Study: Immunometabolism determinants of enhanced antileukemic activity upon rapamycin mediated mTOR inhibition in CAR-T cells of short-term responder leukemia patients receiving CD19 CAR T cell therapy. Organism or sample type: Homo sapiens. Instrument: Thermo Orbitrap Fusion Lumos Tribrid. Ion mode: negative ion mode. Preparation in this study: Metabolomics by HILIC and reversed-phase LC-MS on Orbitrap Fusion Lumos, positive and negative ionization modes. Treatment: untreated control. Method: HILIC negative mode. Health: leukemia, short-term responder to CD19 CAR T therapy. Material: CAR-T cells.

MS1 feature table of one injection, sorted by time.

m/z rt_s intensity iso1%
282.9951 63 1.0e5 -
136.8918 63 9.4e4 -
81.2975 63 8.4e4 -
223.7984 63 8.3e4 -
361.1575 64 5.1e5 -
687.4116 64 4.8e5 40
708.6501 64 4.8e5 39
671.4172 64 4.5e5 40
393.1718 64 3.4e5 -
646.6146 64 3.4e5 47
680.6202 64 3.1e5 40
416.0224 64 3.0e5 -
653.1693 64 2.9e5 -
407.1876 64 2.4e5 -
373.1671 64 2.2e5 -
282.0983 64 1.9e5 -
433.0666 64 1.9e5 -
197.0276 64 1.7e5 -
77.7921 64 1.6e5 -
704.6208 64 1.6e5 -
648.6293 64 1.4e5 -
379.1563 64 1.4e5 -
427.1885 64 1.3e5 -
267.0905 64 1.2e5 -
290.1761 64 1.2e5 -
77.7935 64 1.1e5 -
247.1701 64 1.0e5 -
231.1754 64 9.2e4 -
689.6196 64 9.1e4 -
114.9899 64 6.7e4 -
260.9967 64 5.9e4 -
75.0088 64 4.7e5 -
337.1845 64 4.5e5 20
487.4005 64 3.3e5 -
489.2776 64 3.1e5 26
287.9756 64 2.3e5 -
242.0560 64 2.3e5 -
283.1014 64 1.5e5 -
451.4531 64 1.3e5 -
538.5190 64 1.3e5 -
515.4324 64 1.2e5 -
624.5579 64 1.1e5 -
431.0327 64 9.5e4 -
116.9238 64 8.4e4 -
187.0070 64 7.5e4 -
395.2441 65 4.7e5 26
423.4207 65 2.9e5 -
91.0302 65 2.6e5 -
475.3638 65 2.5e5 -
283.1374 65 2.3e5 -
456.3694 65 2.3e5 -
301.1661 65 2.2e5 -
353.1793 65 1.9e5 -
459.3690 65 1.8e5 -
421.4054 65 1.7e5 -
135.9710 65 1.5e5 -
489.3430 65 9.9e4 -
263.1654 65 9.1e4 -
131.0345 65 8.4e4 -
543.2963 65 3.9e5 -
309.1533 65 3.7e5 -
293.1395 65 3.0e5 -
411.2392 65 3.0e5 -
283.1106 65 2.9e5 -
381.3739 65 2.7e5 -
359.0476 65 2.2e5 -
388.1557 65 2.1e5 -
126.9051 65 2.1e5 -
157.0507 65 1.6e5 -
579.5113 65 1.5e5 -
269.0853 65 1.5e5 -
194.0822 65 1.3e5 -
173.0455 65 9.6e4 -
389.3423 66 4.8e5 -
391.3585 66 4.6e5 -
361.3114 66 4.4e5 27
387.3271 66 3.4e5 -
379.3582 66 3.3e5 -
715.6103 66 3.1e5 -
339.1634 66 3.1e5 -
478.3021 66 2.4e5 -
385.3116 66 2.3e5 -
428.3378 66 2.3e5 -
269.1217 66 2.0e5 -
236.0963 66 1.9e5 -
225.1497 66 1.7e5 -
104.5814 66 1.5e5 -
104.3304 66 5.0e5 -
359.2958 66 4.2e5 28
335.2956 66 4.2e5 -
305.2154 66 3.3e5 -
325.1480 66 3.2e5 -
104.3327 66 3.2e5 -
431.3378 66 3.0e5 43
351.3270 66 2.4e5 -
357.2798 66 2.0e5 -
295.1373 66 1.3e5 -
160.9076 66 1.1e5 -
319.2290 67 5.0e5 26
291.1999 67 4.7e5 -
195.1390 67 3.8e5 -
295.2642 67 3.7e5 -
273.1271 67 2.7e5 -
70.8172 67 2.3e5 -
669.6040 67 1.8e5 -
271.1187 67 1.7e5 -
323.2958 67 1.5e5 -
289.1653 67 1.4e5 -
415.3069 67 1.3e5 -
131.0714 67 1.2e5 -
381.3375 67 1.1e5 -
104.5834 67 1.1e5 -
71.9997 67 1.0e5 -
127.0401 67 9.7e4 -
639.5576 68 3.3e5 37
70.8160 68 2.9e5 -
353.3062 68 2.5e5 -
459.3329 68 2.1e5 -
323.1502 68 1.8e5 -
174.9340 68 1.7e5 -
104.0100 68 1.6e5 -
315.0578 68 1.6e5 -
141.8948 68 1.2e5 -
319.2646 68 1.1e5 -
207.1390 68 8.8e4 -
122.9758 68 8.4e4 -
325.2749 68 4.6e5 27
585.5106 68 4.4e5 41
157.1235 68 3.2e5 -
187.0976 68 3.1e5 -
251.2018 68 2.7e5 -
655.5524 68 2.7e5 -
277.2172 68 2.3e5 -
321.2437 68 1.8e5 -
311.1326 68 1.7e5 -
381.3012 68 1.7e5 -
223.1340 68 1.6e5 -
323.2594 68 1.6e5 -
97.0659 68 1.4e5 -
337.2748 68 1.4e5 -
395.3153 68 1.4e5 -
397.3321 68 1.3e5 -
241.9963 69 3.9e5 -
697.4690 69 3.8e5 52
103.0037 69 3.5e5 -
321.1740 69 3.0e5 -
199.1704 69 2.7e5 -
498.2295 69 2.4e5 -
627.5220 69 2.2e5 -
361.2594 69 2.0e5 -
371.2802 69 2.0e5 -
420.2963 69 1.6e5 -
180.9568 69 1.5e5 -
167.1078 69 1.3e5 -
375.2748 69 1.3e5 -
152.0354 69 1.3e5 -
112.9993 69 1.1e5 -
99.0088 69 8.7e4 -
166.0404 69 4.8e5 -
83.0139 69 4.4e5 -
213.1860 69 3.6e5 -
669.4384 69 3.4e5 -
367.2856 69 2.6e5 -
281.2123 69 2.0e5 -
355.1947 69 1.9e5 -
309.2436 69 1.8e5 -
145.0507 69 1.8e5 -
355.3221 69 1.6e5 -
242.9948 69 1.5e5 -
171.0663 69 1.4e5 -
138.0322 69 1.3e5 -
180.0337 69 1.2e5 -
185.0456 69 1.1e5 -
201.0769 69 1.0e5 -
363.2534 69 9.5e4 -
113.0608 69 9.2e4 -
351.2533 69 8.1e4 -
226.1086 69 7.7e4 -
339.2541 70 4.7e5 -
403.2703 70 4.2e5 -
652.3180 70 3.6e5 -
353.2698 70 3.5e5 -
325.2385 70 3.5e5 -
341.1792 70 3.3e5 -
456.2028 70 3.1e5 -
407.2573 70 3.0e5 -
205.1598 70 2.4e5 -
267.1965 70 2.4e5 -
341.3061 70 2.3e5 -
253.1810 70 2.1e5 -
132.9919 70 1.7e5 -
131.0350 70 1.6e5 -
215.0925 70 1.5e5 -
197.1547 70 1.4e5 -
102.0197 70 1.3e5 -
199.0976 70 1.3e5 -
213.1132 70 1.0e5 -
383.3165 70 9.8e4 -
307.2281 70 8.9e4 -
167.0713 70 8.0e4 -
